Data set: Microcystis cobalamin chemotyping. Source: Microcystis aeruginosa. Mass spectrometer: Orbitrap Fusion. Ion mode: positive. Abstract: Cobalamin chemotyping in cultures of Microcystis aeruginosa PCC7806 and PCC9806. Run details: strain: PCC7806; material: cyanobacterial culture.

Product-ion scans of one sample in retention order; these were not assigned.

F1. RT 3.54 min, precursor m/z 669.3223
[
95.8583 | 67
109.8814 | 69
140.1064 | 153
185.1272 | 80
293.2621 | 71
598.0948 | 80
616.2820 | 93
651.3158 | 242
669.3232 | 999
]

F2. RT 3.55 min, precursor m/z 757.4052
[
59.0498 | 217
75.0445 | 419
97.0650 | 117
99.0442 | 999
101.0599 | 114
113.0598 | 138
125.0596 | 123
129.0909 | 108
145.0856 | 292
157.0856 | 362
189.1116 | 327
191.1022 | 126
239.1023 | 56
271.1282 | 222
283.1281 | 107
297.1435 | 62
361.1960 | 719
379.2064 | 572
]

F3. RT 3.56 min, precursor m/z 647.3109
[
60.9340 | 26
126.1406 | 32
208.9029 | 32
385.2191 | 167
576.2726 | 114
583.3187 | 67
635.7929 | 33
647.3121 | 999
]

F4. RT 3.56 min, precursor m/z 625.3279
[
70.0657 | 162
82.9056 | 67
155.0814 | 109
167.0556 | 73
172.1084 | 102
187.1072 | 450
226.1184 | 431
239.0935 | 101
258.1444 | 148
269.1608 | 294
297.1553 | 999
335.8977 | 74
340.1977 | 146
368.1921 | 332
394.2072 | 75
411.2330 | 236
439.2277 | 666
483.2549 | 585
]

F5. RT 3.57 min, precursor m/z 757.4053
[
59.0498 | 228
75.0445 | 429
97.0650 | 100
99.0443 | 999
101.0598 | 98
113.0598 | 121
125.0596 | 119
129.0909 | 123
145.0856 | 280
157.0856 | 395
189.1117 | 377
191.1021 | 157
239.1023 | 71
271.1283 | 224
283.1282 | 105
297.1440 | 69
361.1959 | 778
379.2065 | 674
]

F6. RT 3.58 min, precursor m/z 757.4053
[
59.0497 | 224
75.0445 | 339
97.0651 | 160
99.0442 | 999
113.0600 | 129
125.0593 | 134
129.0909 | 112
145.0858 | 203
157.0859 | 434
189.1120 | 415
191.1022 | 148
262.0005 | 81
271.1279 | 244
283.1274 | 145
361.1969 | 678
379.2064 | 780
512.1786 | 81
613.4098 | 86
]

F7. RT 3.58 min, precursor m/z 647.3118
[
63.8909 | 29
118.1419 | 40
220.2643 | 42
254.9993 | 43
309.1725 | 43
333.9908 | 39
335.8534 | 74
335.8918 | 141
335.9513 | 44
358.2472 | 41
385.2182 | 108
576.2713 | 110
583.3210 | 96
647.3111 | 999
]

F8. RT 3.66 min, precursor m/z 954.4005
[
81.0340 | 194
85.0288 | 203
97.0287 | 185
111.0440 | 289
125.0595 | 999
127.0752 | 209
139.0385 | 218
143.0699 | 192
153.0540 | 222
171.0646 | 936
177.0754 | 226
185.0805 | 390
189.0755 | 602
203.0909 | 358
231.0859 | 486
245.1015 | 236
263.1118 | 588
291.1064 | 178
]

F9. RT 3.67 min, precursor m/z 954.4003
[
81.0339 | 187
85.0288 | 276
99.0443 | 233
111.0439 | 296
125.0596 | 999
127.0753 | 194
139.0387 | 214
141.0543 | 161
143.0702 | 229
153.0545 | 230
171.0648 | 820
177.0754 | 168
185.0803 | 303
189.0753 | 362
203.0907 | 255
231.0858 | 413
245.1014 | 210
263.1114 | 461
]

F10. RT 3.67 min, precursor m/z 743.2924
[
82.0977 | 38
88.0218 | 42
335.8695 | 135
335.9114 | 56
359.9051 | 44
565.2111 | 119
743.2913 | 999
]

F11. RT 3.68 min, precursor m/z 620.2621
[
73.8924 | 22
82.9069 | 23
90.8957 | 21
108.0465 | 26
145.9917 | 24
208.0174 | 23
226.0813 | 24
242.0747 | 44
286.1002 | 189
335.8635 | 58
335.9030 | 43
446.1741 | 473
460.1882 | 205
491.9669 | 27
587.1727 | 24
620.2620 | 999
]

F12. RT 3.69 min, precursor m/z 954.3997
[
81.0338 | 125
85.0288 | 179
99.0443 | 135
111.0441 | 220
125.0596 | 999
127.0752 | 177
139.0386 | 142
141.0542 | 124
143.0699 | 166
153.0543 | 150
171.0647 | 731
177.0752 | 142
185.0804 | 310
189.0753 | 337
203.0908 | 208
231.0857 | 326
245.1013 | 200
263.1118 | 429
]

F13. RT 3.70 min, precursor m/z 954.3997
[
85.0287 | 177
99.0443 | 114
111.0440 | 232
125.0596 | 999
127.0753 | 211
139.0388 | 164
143.0698 | 232
145.0492 | 144
153.0544 | 181
171.0647 | 851
177.0758 | 136
185.0807 | 287
189.0750 | 446
203.0911 | 186
231.0856 | 476
245.1011 | 160
263.1113 | 492
335.7971 | 176
]

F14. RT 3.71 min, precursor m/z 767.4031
[
70.0656 | 112
141.1023 | 84
169.0968 | 314
226.1178 | 315
240.1336 | 167
269.1605 | 116
297.1548 | 464
311.1707 | 101
323.1706 | 67
329.1810 | 999
368.1910 | 259
394.2032 | 68
400.2192 | 135
411.2345 | 140
439.2288 | 409
465.2451 | 120
625.3240 | 261
678.3547 | 62
]

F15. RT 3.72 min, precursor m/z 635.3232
[
72.0814 | 85
129.0655 | 95
173.0916 | 120
218.1129 | 166
240.1338 | 124
258.1433 | 194
283.1755 | 87
301.1499 | 92
301.1855 | 85
311.1709 | 327
329.1822 | 219
350.1701 | 284
368.1861 | 247
421.2081 | 238
439.2184 | 91
457.2393 | 168
475.2501 | 999
567.2744 | 184
]

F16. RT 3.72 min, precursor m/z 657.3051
[
426.1944 | 112
479.2226 | 34
497.2315 | 726
586.2700 | 70
657.3044 | 999
]

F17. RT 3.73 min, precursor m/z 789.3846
[
58.0162 | 32
125.9208 | 38
254.9645 | 44
305.3109 | 44
327.8053 | 49
335.8526 | 107
335.8896 | 77
340.2717 | 44
718.3448 | 120
789.3840 | 999
]

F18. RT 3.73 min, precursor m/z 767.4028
[
70.0658 | 126
141.1016 | 94
169.0966 | 247
172.1079 | 98
226.1177 | 287
240.1337 | 235
243.1444 | 100
269.1594 | 88
297.1547 | 425
311.1700 | 89
329.1813 | 999
329.2188 | 95
368.1933 | 276
400.2184 | 155
411.2334 | 130
439.2283 | 468
536.2818 | 118
625.3259 | 358
]

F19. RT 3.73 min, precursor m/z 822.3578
[
81.0339 | 143
85.0287 | 293
99.0442 | 165
111.0440 | 166
125.0597 | 999
127.0750 | 228
139.0384 | 158
141.0539 | 136
143.0701 | 266
145.0490 | 176
171.0646 | 715
177.0752 | 223
185.0804 | 284
189.0756 | 298
203.0912 | 182
231.0855 | 310
245.1009 | 203
263.1119 | 340
]

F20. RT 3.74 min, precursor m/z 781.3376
[
56.0502 | 128
86.0967 | 82
165.0688 | 210
259.0746 | 107
276.1005 | 437
315.1280 | 68
327.1280 | 92
335.8554 | 87
373.1158 | 76
381.1393 | 60
391.1269 | 517
398.1638 | 143
434.1709 | 69
447.1896 | 60
462.1637 | 999
547.2552 | 146
575.2472 | 326
676.2964 | 79
]

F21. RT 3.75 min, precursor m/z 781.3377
[
165.0685 | 214
259.0739 | 63
276.1004 | 447
300.1531 | 61
315.1273 | 78
327.1301 | 67
343.1235 | 87
364.6812 | 59
373.1180 | 71
381.1389 | 88
391.0819 | 79
391.1275 | 599
398.1663 | 167
434.1681 | 64
462.1645 | 999
511.2491 | 72
547.2584 | 101
575.2477 | 309
]

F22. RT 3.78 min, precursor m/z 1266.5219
[
97.0287 | 100
99.0442 | 305
111.0441 | 953
115.0755 | 147
125.0595 | 796
127.0387 | 90
127.0749 | 213
138.0544 | 152
143.0699 | 999
145.0493 | 83
153.0542 | 127
156.0652 | 215
171.0652 | 196
174.0761 | 135
175.0964 | 312
177.0750 | 105
185.0807 | 194
189.0751 | 105
]

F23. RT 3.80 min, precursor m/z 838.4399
[
169.0972 | 167
226.1174 | 256
240.1339 | 331
297.1552 | 458
311.1706 | 413
340.1971 | 100
368.1916 | 290
382.2058 | 169
400.2181 | 999
411.2349 | 129
439.2271 | 314
453.2462 | 90
471.2551 | 91
536.2792 | 138
555.7505 | 92
607.3177 | 171
678.3485 | 119
696.3685 | 383
]

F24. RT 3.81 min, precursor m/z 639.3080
[
59.0513 | 31
67.8994 | 40
82.9031 | 59
112.0861 | 55
239.1817 | 42
335.8516 | 126
392.1919 | 79
459.7609 | 51
510.2677 | 127
519.3523 | 46
539.1480 | 59
621.2997 | 58
639.3074 | 999
]

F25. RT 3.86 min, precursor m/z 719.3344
[
60.0002 | 42
91.0413 | 45
96.8728 | 48
147.0762 | 136
191.1166 | 78
219.1123 | 204
240.0960 | 71
244.1287 | 999
261.1033 | 56
335.8295 | 141
335.8743 | 128
348.1554 | 61
365.1819 | 77
417.9189 | 59
476.2111 | 97
708.7431 | 58
709.5635 | 63
]

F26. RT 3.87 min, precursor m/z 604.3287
[
72.0813 | 84
86.0968 | 836
133.0608 | 291
171.0761 | 75
171.1125 | 168
185.1644 | 94
189.0871 | 170
204.0982 | 222
213.1590 | 119
284.1602 | 999
284.1943 | 80
302.1705 | 698
303.1653 | 157
341.1812 | 97
373.2452 | 124
401.2383 | 403
454.2628 | 137
472.2747 | 154
]

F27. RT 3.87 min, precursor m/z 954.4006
[
85.0287 | 203
97.0286 | 180
111.0441 | 283
125.0597 | 859
139.0387 | 206
141.0545 | 187
143.0700 | 195
145.0494 | 162
153.0546 | 184
171.0648 | 999
177.0756 | 271
185.0801 | 427
189.0751 | 359
203.0912 | 209
231.0853 | 378
245.1017 | 273
263.1117 | 573
291.1070 | 191
]

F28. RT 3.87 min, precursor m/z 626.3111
[
62.9841 | 29
63.9709 | 33
65.9400 | 32
101.0952 | 36
115.8574 | 37
165.8245 | 38
193.1338 | 37
239.0940 | 85
342.6610 | 38
466.2650 | 51
505.0058 | 43
512.2705 | 141
537.2997 | 175
609.2843 | 363
626.3093 | 999
]

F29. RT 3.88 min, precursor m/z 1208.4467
[
99.0441 | 290
111.0441 | 819
115.0752 | 112
125.0595 | 761
127.0751 | 114
141.0545 | 127
143.0699 | 999
153.0544 | 90
171.0648 | 269
175.0959 | 331
185.0803 | 140
203.0910 | 90
231.0856 | 89
245.1010 | 109
263.1121 | 148
273.0956 | 126
319.1375 | 136
747.5419 | 116
]

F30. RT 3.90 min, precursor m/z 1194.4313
[
85.0285 | 114
97.0286 | 201
101.0598 | 149
111.0442 | 203
125.0596 | 999
141.0545 | 151
143.0695 | 147
171.0647 | 355
177.0755 | 167
185.0807 | 190
189.0750 | 118
231.0854 | 188
243.0854 | 165
263.1125 | 120
273.0960 | 185
335.8260 | 155
337.1479 | 141
387.1262 | 118
]

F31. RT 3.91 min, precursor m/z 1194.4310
[
97.0285 | 230
99.0442 | 114
101.0599 | 122
111.0438 | 232
125.0595 | 999
143.0697 | 190
171.0648 | 484
177.0754 | 160
185.0802 | 172
189.0750 | 170
203.0910 | 151
231.0855 | 144
243.0858 | 153
245.1011 | 143
263.1120 | 177
273.0968 | 158
291.1070 | 165
337.1479 | 122
]

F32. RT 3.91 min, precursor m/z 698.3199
[
59.0498 | 239
71.0497 | 77
75.0446 | 387
85.0288 | 42
97.0651 | 148
99.0442 | 999
101.0598 | 94
113.0597 | 164
125.0596 | 223
129.0909 | 118
138.0553 | 50
141.0544 | 59
145.0856 | 288
157.0857 | 263
189.1115 | 171
]

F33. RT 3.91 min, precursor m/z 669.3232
[
63.0582 | 18
82.9775 | 19
110.1116 | 17
111.9628 | 20
113.0473 | 20
114.1047 | 18
140.1065 | 171
185.1280 | 39
198.9747 | 22
294.9837 | 22
335.8496 | 39
335.8855 | 48
589.4338 | 21
607.3215 | 64
634.2822 | 37
651.3118 | 145
669.3229 | 999
]

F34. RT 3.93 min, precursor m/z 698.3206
[
59.0498 | 186
71.0496 | 69
75.0445 | 368
85.0287 | 50
97.0651 | 140
99.0442 | 999
101.0599 | 72
113.0597 | 165
125.0595 | 189
129.0909 | 104
145.0857 | 214
157.0856 | 213
189.1119 | 188
]

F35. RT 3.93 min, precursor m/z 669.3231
[
140.1067 | 119
156.1451 | 18
185.1275 | 26
324.3103 | 18
479.3275 | 20
606.2869 | 23
607.3260 | 35
631.9037 | 18
634.2847 | 27
651.3100 | 128
669.3228 | 999
]

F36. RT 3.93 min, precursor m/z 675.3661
[
86.0968 | 347
133.0606 | 473
171.1130 | 158
204.0974 | 276
215.1380 | 174
224.1029 | 268
242.1131 | 999
260.1235 | 423
303.1656 | 236
327.2010 | 333
341.1818 | 264
345.2119 | 267
355.1961 | 711
373.2072 | 574
444.2805 | 285
454.2652 | 284
472.2754 | 510
525.3011 | 252
]

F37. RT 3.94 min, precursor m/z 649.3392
[
99.0443 | 275
125.0596 | 429
173.0923 | 266
213.1234 | 221
218.1133 | 378
246.1694 | 244
296.1598 | 460
311.1706 | 314
314.1703 | 578
329.1820 | 247
367.1962 | 608
385.2072 | 227
409.2069 | 256
457.2375 | 239
475.2500 | 999
513.2670 | 223
555.2762 | 276
567.2772 | 251
]

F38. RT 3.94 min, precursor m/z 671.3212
[
408.1835 | 25
426.1912 | 53
454.2134 | 15
479.2210 | 46
497.2318 | 210
600.2838 | 161
671.3202 | 999
]

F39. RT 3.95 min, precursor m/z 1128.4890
[
81.0339 | 113
83.0496 | 95
85.0289 | 80
97.0286 | 89
99.0443 | 246
111.0441 | 931
115.0755 | 149
125.0596 | 860
127.0753 | 150
141.0542 | 81
143.0701 | 999
171.0645 | 231
175.0956 | 321
177.0753 | 78
185.0800 | 145
189.0750 | 83
231.0859 | 90
263.1121 | 97
]

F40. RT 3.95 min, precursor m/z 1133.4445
[
843.3505 | 46
911.3640 | 74
1015.4214 | 54
1045.4318 | 113
1089.4526 | 999
1133.4430 | 104
]

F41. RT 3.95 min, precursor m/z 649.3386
[
99.0442 | 211
125.0596 | 410
173.0918 | 204
213.1229 | 218
218.1130 | 346
246.1694 | 216
258.1442 | 188
296.1598 | 415
311.1703 | 293
314.1705 | 534
329.1812 | 243
338.1703 | 195
367.1970 | 483
409.2069 | 254
475.2499 | 999
513.2657 | 193
555.2760 | 301
567.2756 | 220
]

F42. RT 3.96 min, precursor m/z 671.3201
[
408.1834 | 21
426.1909 | 45
454.2156 | 10
479.2235 | 46
497.2311 | 173
600.2842 | 131
671.3205 | 999
]

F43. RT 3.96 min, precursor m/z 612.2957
[
59.0498 | 207
85.0288 | 220
99.0442 | 164
125.0598 | 95
150.0547 | 140
161.0916 | 108
163.0708 | 158
189.0865 | 427
237.0859 | 130
246.1079 | 141
264.1185 | 731
294.1074 | 93
312.1180 | 390
330.1279 | 136
356.1442 | 999
374.1549 | 256
420.1969 | 144
438.2061 | 90
]

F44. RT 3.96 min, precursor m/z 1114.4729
[
85.0289 | 110
97.0287 | 282
99.0442 | 103
101.0597 | 135
111.0441 | 254
125.0596 | 999
127.0751 | 107
143.0701 | 196
153.0543 | 103
171.0647 | 346
185.0807 | 183
189.0749 | 184
203.0908 | 116
231.0858 | 187
245.1022 | 112
263.1117 | 163
273.0966 | 130
337.1483 | 119
]

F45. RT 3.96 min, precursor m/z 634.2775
[
242.0739 | 48
286.0999 | 202
460.1891 | 745
634.2780 | 999
]

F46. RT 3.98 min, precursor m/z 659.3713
[
86.0969 | 116
101.0711 | 347
147.0762 | 488
173.1280 | 284
200.1024 | 377
201.1231 | 217
260.1598 | 250
313.1868 | 206
327.1660 | 125
329.1819 | 499
335.8306 | 112
335.8661 | 158
382.2070 | 158
400.2182 | 999
441.2422 | 100
459.2562 | 129
495.2936 | 176
513.3041 | 264
]

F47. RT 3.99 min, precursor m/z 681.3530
[
82.9118 | 60
160.8475 | 65
335.8427 | 156
335.8794 | 121
544.2863 | 70
637.3245 | 87
681.3527 | 999
]

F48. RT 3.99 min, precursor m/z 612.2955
[
100.1121 | 28
357.0681 | 22
409.2043 | 21
452.2464 | 125
480.2415 | 40
497.2681 | 20
498.2536 | 137
523.2836 | 206
595.2692 | 432
612.2944 | 999
]

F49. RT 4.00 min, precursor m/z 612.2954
[
210.0978 | 25
355.0689 | 25
357.0666 | 27
360.2612 | 24
427.2117 | 32
452.2487 | 87
480.2426 | 35
497.2736 | 34
498.2535 | 115
523.2850 | 153
595.2682 | 436
612.2937 | 999
]

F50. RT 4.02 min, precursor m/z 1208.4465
[
97.0289 | 100
99.0442 | 283
111.0441 | 872
115.0756 | 88
125.0595 | 963
127.0754 | 132
143.0699 | 999
171.0652 | 262
175.0960 | 372
177.0758 | 100
185.0802 | 127
189.0757 | 109
231.0862 | 112
263.1124 | 146
273.0963 | 112
335.8094 | 117
335.8495 | 103
746.2379 | 89
]

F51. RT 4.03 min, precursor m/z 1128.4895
[
81.0340 | 113
97.0286 | 100
99.0442 | 299
111.0441 | 910
115.0752 | 156
125.0596 | 869
127.0749 | 151
139.0387 | 81
141.0541 | 89
143.0699 | 999
145.0494 | 99
153.0544 | 80
171.0649 | 244
175.0961 | 321
185.0802 | 119
189.0745 | 130
243.0856 | 84
263.1119 | 96
]

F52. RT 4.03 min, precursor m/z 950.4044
[
75.0445 | 165
81.0340 | 146
83.0494 | 70
97.0287 | 135
99.0442 | 281
111.0441 | 728
115.0755 | 119
125.0597 | 178
139.0396 | 67
141.0544 | 78
143.0699 | 999
171.0648 | 116
175.0961 | 265
185.0803 | 100
189.0743 | 86
302.9415 | 59
329.0080 | 60
357.9496 | 60
]

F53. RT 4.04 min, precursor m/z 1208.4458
[
97.0285 | 85
99.0442 | 263
111.0441 | 836
115.0753 | 113
125.0596 | 924
127.0751 | 121
143.0699 | 999
153.0544 | 105
171.0647 | 212
175.0960 | 407
177.0753 | 85
185.0804 | 139
189.0752 | 98
231.0853 | 94
243.0854 | 84
245.1006 | 94
263.1121 | 121
287.1115 | 81
]

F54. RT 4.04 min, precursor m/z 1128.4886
[
81.0339 | 105
83.0495 | 83
97.0282 | 103
99.0442 | 275
111.0441 | 970
115.0753 | 139
125.0596 | 785
127.0753 | 161
141.0544 | 77
143.0700 | 999
153.0544 | 97
171.0649 | 249
175.0959 | 353
185.0806 | 175
189.0747 | 126
203.0914 | 83
231.0849 | 93
263.1116 | 85
]

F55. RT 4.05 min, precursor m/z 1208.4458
[
97.0286 | 110
99.0442 | 273
111.0441 | 978
115.0750 | 118
125.0596 | 999
127.0751 | 115
141.0544 | 103
143.0700 | 948
153.0543 | 76
171.0644 | 271
175.0966 | 370
185.0814 | 77
189.0754 | 140
243.0864 | 90
263.1113 | 110
319.1371 | 123
372.1853 | 75
387.1300 | 83
]

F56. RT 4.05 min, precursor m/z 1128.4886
[
81.0339 | 94
83.0494 | 97
97.0286 | 87
99.0443 | 286
111.0442 | 832
115.0752 | 94
125.0596 | 662
127.0751 | 112
143.0700 | 999
153.0545 | 98
155.0699 | 81
171.0652 | 219
175.0962 | 355
185.0801 | 108
189.0761 | 91
203.0904 | 97
243.0872 | 96
245.1014 | 88
]

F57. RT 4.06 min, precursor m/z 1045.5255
[
112.0868 | 37
175.1190 | 65
246.1552 | 100
446.2334 | 175
469.2134 | 34
514.6824 | 34
585.3981 | 36
1045.5239 | 999
]

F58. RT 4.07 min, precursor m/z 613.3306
[
72.0813 | 999
129.1019 | 310
157.0970 | 400
212.1022 | 307
214.1180 | 196
228.1342 | 151
240.1337 | 397
266.1501 | 191
297.1552 | 984
311.1699 | 280
313.1858 | 262
327.2024 | 152
368.1917 | 790
368.2315 | 150
396.2228 | 316
422.2404 | 192
467.2615 | 519
613.3251 | 481
]

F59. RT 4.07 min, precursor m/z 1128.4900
[
97.0287 | 93
99.0444 | 288
111.0441 | 882
115.0754 | 147
125.0596 | 587
127.0752 | 127
143.0700 | 999
145.0494 | 93
153.0543 | 105
155.0699 | 78
171.0647 | 234
175.0961 | 278
185.0804 | 139
189.0750 | 87
231.0853 | 114
243.0851 | 82
263.1123 | 104
273.0964 | 98
]

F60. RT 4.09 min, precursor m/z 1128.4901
[
81.0338 | 94
83.0496 | 80
95.0492 | 69
97.0285 | 80
99.0442 | 265
111.0441 | 876
115.0753 | 121
125.0596 | 819
127.0752 | 159
143.0700 | 999
153.0542 | 92
171.0647 | 218
175.0961 | 315
185.0805 | 147
189.0752 | 124
231.0856 | 82
245.1013 | 69
263.1116 | 90
]

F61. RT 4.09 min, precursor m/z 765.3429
[
86.0969 | 360
104.0530 | 461
149.0738 | 177
244.0922 | 194
260.1054 | 496
300.1540 | 410
315.1296 | 274
335.8307 | 106
335.8660 | 168
343.1237 | 107
375.1331 | 792
401.2020 | 117
418.1752 | 129
429.1446 | 148
431.1956 | 157
446.1688 | 999
531.2603 | 191
559.2542 | 286
]

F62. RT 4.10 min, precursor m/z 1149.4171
[
335.8620 | 57
335.8953 | 49
746.1819 | 52
1031.3798 | 105
1061.3887 | 55
1105.4276 | 999
1149.4266 | 142
]

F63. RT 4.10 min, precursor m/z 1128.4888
[
81.0339 | 94
83.0496 | 75
97.0286 | 91
99.0442 | 266
111.0441 | 870
115.0754 | 152
125.0596 | 790
127.0752 | 133
143.0699 | 999
153.0542 | 87
171.0647 | 221
175.0960 | 330
185.0803 | 139
189.0751 | 100
203.0908 | 79
231.0859 | 86
243.0860 | 83
263.1119 | 100
]

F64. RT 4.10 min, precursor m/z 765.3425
[
86.0968 | 336
104.0530 | 618
149.0738 | 232
207.0974 | 124
244.0921 | 232
260.1057 | 525
300.1537 | 420
315.1299 | 374
343.1240 | 125
358.1054 | 114
375.1320 | 799
418.1736 | 187
428.2132 | 148
429.1425 | 164
431.1950 | 108
446.1694 | 999
531.2574 | 235
559.2535 | 335
]

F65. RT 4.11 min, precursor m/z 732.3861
[
72.0814 | 187
86.0968 | 210
133.0604 | 216
204.0976 | 236
212.1023 | 431
230.1127 | 365
283.1756 | 373
301.1872 | 238
311.1704 | 999
329.1810 | 709
352.1595 | 296
398.2029 | 235
404.2133 | 261
414.2707 | 244
424.2539 | 216
442.2646 | 319
451.2280 | 337
469.2394 | 198
]

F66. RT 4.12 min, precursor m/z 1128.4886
[
81.0339 | 79
83.0497 | 73
95.0496 | 76
99.0441 | 244
111.0441 | 999
115.0753 | 141
125.0596 | 874
127.0749 | 141
139.0389 | 100
143.0697 | 991
171.0646 | 176
175.0961 | 352
185.0802 | 166
189.0749 | 102
203.0910 | 86
231.0858 | 74
243.0864 | 76
263.1122 | 119
]

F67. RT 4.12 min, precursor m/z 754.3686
[
61.9217 | 23
114.8948 | 26
269.9488 | 28
280.2750 | 28
288.2095 | 34
301.7585 | 29
316.1958 | 28
594.3181 | 102
622.3129 | 43
627.8118 | 32
640.3261 | 164
665.3573 | 153
737.3438 | 272
747.5161 | 37
754.3680 | 999
]

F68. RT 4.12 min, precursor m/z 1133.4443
[
953.5688 | 40
1015.4144 | 114
1035.5238 | 50
1045.4369 | 107
1089.4535 | 999
1133.4491 | 166
]

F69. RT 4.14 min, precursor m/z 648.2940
[
242.0738 | 30
286.1005 | 124
417.1825 | 19
430.1778 | 20
456.1924 | 19
460.1891 | 110
474.2047 | 437
648.2933 | 999
]

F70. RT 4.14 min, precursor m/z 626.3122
[
59.0498 | 339
75.0445 | 452
85.0286 | 100
97.0650 | 152
99.0443 | 999
101.0600 | 130
113.0598 | 173
125.0597 | 173
129.0908 | 96
145.0858 | 269
157.0856 | 288
189.1115 | 191
228.1234 | 79
312.1180 | 87
344.1446 | 155
356.1442 | 182
434.2122 | 588
452.2231 | 381
]

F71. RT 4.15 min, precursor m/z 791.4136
[
72.0813 | 135
173.0922 | 105
212.1024 | 160
218.1130 | 145
230.1128 | 96
358.1715 | 93
366.2013 | 95
368.1908 | 120
376.1832 | 176
386.1994 | 121
396.2237 | 124
467.2613 | 305
485.2705 | 132
506.2609 | 121
524.2783 | 104
577.2934 | 143
631.3397 | 999
747.4664 | 115
]

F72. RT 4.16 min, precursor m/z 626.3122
[
59.0498 | 306
71.0496 | 79
75.0445 | 475
97.0651 | 158
99.0443 | 999
101.0600 | 109
113.0595 | 167
125.0594 | 124
129.0909 | 94
140.1067 | 391
145.0855 | 206
157.0858 | 302
189.1117 | 228
264.1187 | 67
344.1445 | 168
356.1446 | 166
434.2126 | 575
452.2228 | 335
]

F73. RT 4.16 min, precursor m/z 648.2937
[
98.1175 | 16
161.8479 | 18
235.2906 | 19
242.0746 | 30
286.1011 | 139
345.1746 | 22
460.1905 | 118
474.2046 | 387
648.2938 | 999
]

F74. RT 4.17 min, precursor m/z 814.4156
[
86.0968 | 478
187.0708 | 187
272.1598 | 999
]
